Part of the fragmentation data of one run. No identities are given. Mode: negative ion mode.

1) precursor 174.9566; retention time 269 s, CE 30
high, above 25% of base peak: 146.962 | mid, 5-25%: 44.998 118.967 174.957 | low, below 5%: 85.030 86.033 111.046 112.050 130.023 130.059

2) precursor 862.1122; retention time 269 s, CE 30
high, above 25% of base peak: 216.373 263.409

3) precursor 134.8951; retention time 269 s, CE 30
high, above 25% of base peak: 134.895 | mid, 5-25%: 134.048 134.868 | low, below 5%: 134.025 134.939 135.032 135.046

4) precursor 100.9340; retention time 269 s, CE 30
high, above 25% of base peak: 73.030 100.934 | mid, 5-25%: 57.035 59.014

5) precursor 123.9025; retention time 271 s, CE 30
high, above 25% of base peak: 123.902 | mid, 5-25%: 46.624 51.577 89.442 94.030

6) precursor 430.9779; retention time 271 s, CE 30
high, above 25% of base peak: 116.929 | mid, 5-25%: 63.660 110.648 132.947 181.372 194.905 221.391 228.509

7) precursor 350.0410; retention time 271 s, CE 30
high, above 25% of base peak: 116.929 147.941 212.027 223.043

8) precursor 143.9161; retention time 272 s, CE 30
high, above 25% of base peak: 99.926 | mid, 5-25%: 43.876 50.106 53.159 53.818 85.584 140.574 143.916

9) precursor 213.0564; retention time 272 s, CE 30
high, above 25% of base peak: 213.057 | mid, 5-25%: 48.057 50.829 53.402 54.821 60.133 117.418 143.443 180.549

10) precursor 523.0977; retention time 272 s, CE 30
high, above 25% of base peak: 58.636 60.122 67.512 79.618 88.946 319.059

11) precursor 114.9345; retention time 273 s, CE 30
high, above 25% of base peak: 114.935

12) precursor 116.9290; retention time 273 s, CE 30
high, above 25% of base peak: 116.929 | low, below 5%: 73.030 99.926

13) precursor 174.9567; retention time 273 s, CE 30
high, above 25% of base peak: 146.962 | mid, 5-25%: 44.998 118.967 174.957 | low, below 5%: 59.014 86.033 111.046 112.049 129.056 130.023 130.060 155.948 156.944

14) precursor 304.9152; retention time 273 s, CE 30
high, above 25% of base peak: 174.956 | mid, 5-25%: 57.013 141.086 146.963 186.120

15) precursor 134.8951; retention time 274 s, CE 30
high, above 25% of base peak: 134.895 | low, below 5%: 134.048 134.868 134.939 135.032 135.046

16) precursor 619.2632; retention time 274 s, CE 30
high, above 25% of base peak: 85.030 90.887 103.041 250.162

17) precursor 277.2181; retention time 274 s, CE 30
high, above 25% of base peak: 277.219 | mid, 5-25%: 112.280

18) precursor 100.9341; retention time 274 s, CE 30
high, above 25% of base peak: 100.934 | mid, 5-25%: 59.014 73.030 | low, below 5%: 57.035 72.042

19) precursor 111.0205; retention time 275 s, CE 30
high, above 25% of base peak: 41.999 111.021 | mid, 5-25%: 72.960

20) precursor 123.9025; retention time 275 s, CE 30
high, above 25% of base peak: 123.903 | mid, 5-25%: 70.432 104.910

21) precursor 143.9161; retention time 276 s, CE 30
high, above 25% of base peak: 99.926 143.917 | mid, 5-25%: 51.655 65.620 99.468 | low, below 5%: 62.099 83.361

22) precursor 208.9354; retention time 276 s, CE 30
high, above 25% of base peak: 57.263 76.970 83.841 90.277 191.057

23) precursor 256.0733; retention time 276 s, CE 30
high, above 25% of base peak: 244.104

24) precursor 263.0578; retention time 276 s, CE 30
high, above 25% of base peak: 263.057 | mid, 5-25%: 56.586 56.850 114.425 130.598 229.039

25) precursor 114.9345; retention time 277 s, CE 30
high, above 25% of base peak: 114.935 | low, below 5%: 62.952 66.090 71.051 74.884

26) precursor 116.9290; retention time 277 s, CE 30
high, above 25% of base peak: 116.929 | low, below 5%: 73.030 99.926

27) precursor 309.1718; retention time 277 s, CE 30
high, above 25% of base peak: 246.956 262.951 264.967 272.973 279.954 290.984 | mid, 5-25%: 85.865 89.870 100.934 102.949 179.109 206.212 247.956 280.953 291.987

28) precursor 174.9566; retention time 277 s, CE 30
high, above 25% of base peak: 146.962 | mid, 5-25%: 44.998 118.967 174.956 | low, below 5%: 85.030 86.033 111.046 112.049 129.056 130.023 130.060 147.011 155.947

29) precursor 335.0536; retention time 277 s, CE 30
high, above 25% of base peak: 320.031 335.054 | mid, 5-25%: 117.028 156.060

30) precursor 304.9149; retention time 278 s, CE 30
high, above 25% of base peak: 146.962 174.957 | mid, 5-25%: 55.574 58.682 232.744

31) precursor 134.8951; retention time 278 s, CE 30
high, above 25% of base peak: 134.895 | low, below 5%: 99.926

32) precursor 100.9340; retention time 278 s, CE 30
high, above 25% of base peak: 100.934 | mid, 5-25%: 59.014 73.030 | low, below 5%: 57.035 77.041

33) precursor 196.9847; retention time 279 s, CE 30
high, above 25% of base peak: 177.896 178.893 196.985 | mid, 5-25%: 95.957 130.993

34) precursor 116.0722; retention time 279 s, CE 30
high, above 25% of base peak: 99.926 116.072

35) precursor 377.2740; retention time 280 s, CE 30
high, above 25% of base peak: 142.022 193.796 306.094 375.262

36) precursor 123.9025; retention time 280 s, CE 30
high, above 25% of base peak: 123.903 | mid, 5-25%: 42.900 94.030

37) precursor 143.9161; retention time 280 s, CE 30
high, above 25% of base peak: 99.926 | mid, 5-25%: 100.934 143.917

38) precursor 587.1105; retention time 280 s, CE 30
high, above 25% of base peak: 68.829 85.353 111.288 122.581 133.317 135.780 155.054 363.063 440.147

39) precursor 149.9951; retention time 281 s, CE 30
high, above 25% of base peak: 41.999 42.016 83.938 106.005

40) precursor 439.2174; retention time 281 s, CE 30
high, above 25% of base peak: 55.869 62.512 194.630 239.112 251.622 265.091

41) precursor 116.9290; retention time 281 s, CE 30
high, above 25% of base peak: 116.929 | low, below 5%: 73.030 99.926

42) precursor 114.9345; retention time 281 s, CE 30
high, above 25% of base peak: 114.935 | low, below 5%: 79.407

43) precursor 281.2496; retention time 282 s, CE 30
high, above 25% of base peak: 281.250 | mid, 5-25%: 51.742

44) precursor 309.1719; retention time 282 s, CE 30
high, above 25% of base peak: 246.956 262.952 264.968 272.972 279.954 290.983 | mid, 5-25%: 131.098 151.008 162.105 207.813 209.155 219.176 244.941 247.958 263.950 280.956 281.178 291.986 309.173

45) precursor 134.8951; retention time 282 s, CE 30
high, above 25% of base peak: 134.895 | low, below 5%: 99.926

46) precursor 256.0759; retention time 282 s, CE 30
high, above 25% of base peak: 57.439 89.714 90.334 122.882 126.090

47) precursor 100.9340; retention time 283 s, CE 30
high, above 25% of base peak: 100.934 | mid, 5-25%: 73.030 | low, below 5%: 57.035 59.014

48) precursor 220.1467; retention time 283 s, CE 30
high, above 25% of base peak: 220.147 | mid, 5-25%: 54.090 72.212 100.538 139.647 176.201

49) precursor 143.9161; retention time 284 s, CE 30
high, above 25% of base peak: 99.926 | mid, 5-25%: 68.922 100.934 143.916

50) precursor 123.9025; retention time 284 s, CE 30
high, above 25% of base peak: 123.902 | mid, 5-25%: 94.030

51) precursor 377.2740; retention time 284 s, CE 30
high, above 25% of base peak: 57.438 129.465 212.737 213.728 254.706 256.460 271.414

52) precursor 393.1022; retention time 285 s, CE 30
high, above 25% of base peak: 99.927 116.929 171.948 175.010 265.832 313.174 373.432

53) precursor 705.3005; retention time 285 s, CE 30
high, above 25% of base peak: 79.004 85.030 103.041 106.890 527.693

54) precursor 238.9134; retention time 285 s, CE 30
high, above 25% of base peak: 57.676 116.929 194.907 200.265

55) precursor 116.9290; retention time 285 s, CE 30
high, above 25% of base peak: 116.929 | low, below 5%: 73.030 99.926

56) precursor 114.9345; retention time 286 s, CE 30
high, above 25% of base peak: 114.935 | low, below 5%: 41.679 46.621 48.644 57.300 82.471 102.990

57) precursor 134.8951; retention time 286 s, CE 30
high, above 25% of base peak: 134.895 | mid, 5-25%: 134.868 | low, below 5%: 134.048 134.922 134.939 135.031 135.046

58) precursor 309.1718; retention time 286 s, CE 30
high, above 25% of base peak: 246.957 262.952 264.967 272.973 279.954 290.982 | mid, 5-25%: 93.977 99.009 100.934 209.157 244.940 247.957 263.958 279.990 280.956 291.196 291.988

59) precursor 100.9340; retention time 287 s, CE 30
high, above 25% of base peak: 100.934 | mid, 5-25%: 73.030 | low, below 5%: 57.035 59.014

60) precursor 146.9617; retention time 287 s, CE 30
high, above 25% of base peak: 44.998 102.934 118.967 | mid, 5-25%: 84.994

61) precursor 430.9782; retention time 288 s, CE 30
high, above 25% of base peak: 116.929 | mid, 5-25%: 194.907 251.258

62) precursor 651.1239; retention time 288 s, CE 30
high, above 25% of base peak: 69.420 99.332 214.645 407.073 427.079

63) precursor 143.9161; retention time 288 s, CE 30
high, above 25% of base peak: 99.926 143.916 | mid, 5-25%: 100.934 141.044

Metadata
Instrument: Thermo Orbitrap Exploris 120
Preparation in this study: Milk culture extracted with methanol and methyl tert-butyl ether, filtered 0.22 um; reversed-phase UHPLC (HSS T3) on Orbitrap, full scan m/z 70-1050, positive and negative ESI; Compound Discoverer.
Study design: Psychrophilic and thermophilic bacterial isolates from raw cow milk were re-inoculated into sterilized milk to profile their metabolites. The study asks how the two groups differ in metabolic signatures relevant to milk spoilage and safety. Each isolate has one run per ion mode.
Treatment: thermophilic isolate inoculated, 55 C for 48 hours
Strain: isolate DR1
Method: negative ion mode
Group: thermophile
Material: sterilized milk culture
Study: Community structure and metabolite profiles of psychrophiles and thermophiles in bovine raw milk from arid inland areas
